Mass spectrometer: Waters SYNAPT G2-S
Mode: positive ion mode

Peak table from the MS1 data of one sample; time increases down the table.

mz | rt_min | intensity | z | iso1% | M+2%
443.203 | 9.85 | 1.2e3 | - | - | -
588.320 | 9.85 | 1.0e3 | - | - | -
425.134 | 9.85 | 9.8e2 | - | - | -
381.109 | 9.87 | 2.5e3 | - | - | -
163.076 | 9.87 | 2.3e3 | - | - | -
367.244 | 9.87 | 1.5e3 | - | - | -
221.153 | 9.87 | 1.2e3 | - | - | -
679.458 | 9.87 | 1.2e3 | - | - | -
265.214 | 9.87 | 7.4e2 | - | - | -
297.203 | 9.89 | 2.5e3 | - | - | -
265.177 | 9.89 | 2.1e3 | - | - | -
184.885 | 9.89 | 2.0e3 | - | - | -
303.192 | 9.89 | 8.1e2 | - | - | -
289.213 | 9.89 | 7.6e2 | - | - | -
171.099 | 9.89 | 6.5e2 | - | - | -
321.239 | 9.91 | 2.6e3 | - | - | -
344.314 | 9.91 | 1.2e3 | - | - | -
487.230 | 9.91 | 1.2e3 | - | - | -
333.203 | 9.91 | 7.5e2 | - | - | -
289.176 | 9.92 | 3.0e3 | - | - | -
133.065 | 9.92 | 2.4e3 | - | - | -
263.058 | 9.92 | 1.9e3 | - | - | -
291.229 | 9.92 | 1.8e3 | - | - | -
247.028 | 9.92 | 1.8e3 | - | - | -
177.091 | 9.92 | 1.6e3 | - | - | -
159.117 | 9.92 | 1.3e3 | - | - | -
297.240 | 9.92 | 1.3e3 | - | - | -
177.127 | 9.92 | 1.0e3 | - | - | -
305.155 | 9.92 | 6.9e2 | - | - | -
497.059 | 9.92 | 5.5e2 | - | - | -
279.231 | 9.94 | 3.0e3 | - | - | -
353.199 | 9.94 | 2.8e3 | - | - | -
359.216 | 9.94 | 2.2e3 | - | - | -
428.372 | 9.94 | 2.1e3 | - | - | -
425.286 | 9.94 | 1.5e3 | - | - | -
193.123 | 9.94 | 1.2e3 | - | - | -
381.117 | 9.94 | 8.4e2 | - | - | -
347.818 | 9.94 | 5.7e2 | - | - | -
279.053 | 9.96 | 3.3e3 | - | - | -
379.083 | 9.96 | 3.3e3 | - | - | -
267.171 | 9.96 | 3.2e3 | - | - | -
351.129 | 9.96 | 2.4e3 | - | - | -
363.110 | 9.96 | 2.1e3 | - | - | -
369.140 | 9.96 | 1.2e3 | - | - | -
419.117 | 9.96 | 9.6e2 | - | - | -
362.191 | 9.96 | 7.0e2 | - | - | -
281.172 | 9.98 | 2.7e3 | - | - | -
229.110 | 9.98 | 2.3e3 | - | - | -
279.192 | 9.98 | 2.0e3 | - | - | -
281.208 | 9.98 | 1.5e3 | - | - | -
317.113 | 9.98 | 1.5e3 | - | - | -
425.226 | 9.98 | 7.5e2 | - | - | -
387.148 | 9.98 | 5.3e2 | - | - | -
737.500 | 9.99 | 1.7e3 | - | - | -
277.214 | 9.99 | 1.6e3 | - | - | -
236.198 | 9.99 | 1.0e3 | - | - | -
496.264 | 9.99 | 7.9e2 | - | - | -
185.115 | 9.99 | 6.5e2 | - | - | -
301.214 | 9.99 | 5.8e2 | - | - | -
247.166 | 10.02 | 1.8e3 | - | - | -
355.221 | 10.04 | 2.8e3 | - | - | -
273.183 | 10.04 | 2.2e3 | - | - | -
404.336 | 10.04 | 2.0e3 | - | - | -
575.283 | 10.04 | 1.4e3 | - | - | -
337.176 | 10.04 | 1.4e3 | - | - | -
315.191 | 10.04 | 1.4e3 | - | - | -
619.308 | 10.04 | 1.3e3 | - | - | -
177.164 | 10.04 | 1.2e3 | - | - | -
325.145 | 10.04 | 9.5e2 | - | - | -
359.181 | 10.04 | 8.6e2 | - | - | -
351.251 | 10.04 | 7.6e2 | - | - | -
148.958 | 10.04 | 5.3e2 | - | - | -
200.201 | 10.05 | 3.0e3 | - | - | -
607.998 | 10.05 | 2.4e3 | 3 | 86 | -
622.676 | 10.05 | 2.1e3 | 3 | 96 | -
637.683 | 10.05 | 1.4e3 | - | - | -
652.357 | 10.05 | 1.2e3 | - | - | -
834.464 | 10.05 | 1.1e3 | - | - | -
681.374 | 10.05 | 1.0e3 | - | - | -
367.142 | 10.05 | 8.5e2 | - | - | -
309.176 | 10.05 | 7.8e2 | - | - | -
339.250 | 10.07 | 3.3e3 | 1 | 28 | -
344.130 | 10.07 | 3.2e3 | 1 | 29 | 42
549.296 | 10.07 | 3.1e3 | 3 | 77 | -
593.323 | 10.07 | 3.0e3 | 3 | 85 | -
578.647 | 10.07 | 2.9e3 | 3 | 86 | -
349.132 | 10.07 | 2.8e3 | - | - | -
563.973 | 10.07 | 2.8e3 | 3 | 97 | -
204.980 | 10.07 | 2.6e3 | - | - | -
534.621 | 10.07 | 2.4e3 | 3 | 106 | -
519.946 | 10.07 | 2.2e3 | 3 | 84 | -
505.271 | 10.07 | 2.0e3 | 3 | 64 | -
477.051 | 10.07 | 1.5e3 | - | - | -
746.412 | 10.07 | 1.4e3 | 2 | 71 | -
222.992 | 10.07 | 1.4e3 | - | - | -
405.125 | 10.07 | 1.3e3 | - | - | -
768.423 | 10.07 | 1.3e3 | - | - | -
321.140 | 10.07 | 1.3e3 | - | - | -
790.438 | 10.07 | 1.2e3 | 2 | 93 | -
393.159 | 10.07 | 1.1e3 | - | - | -
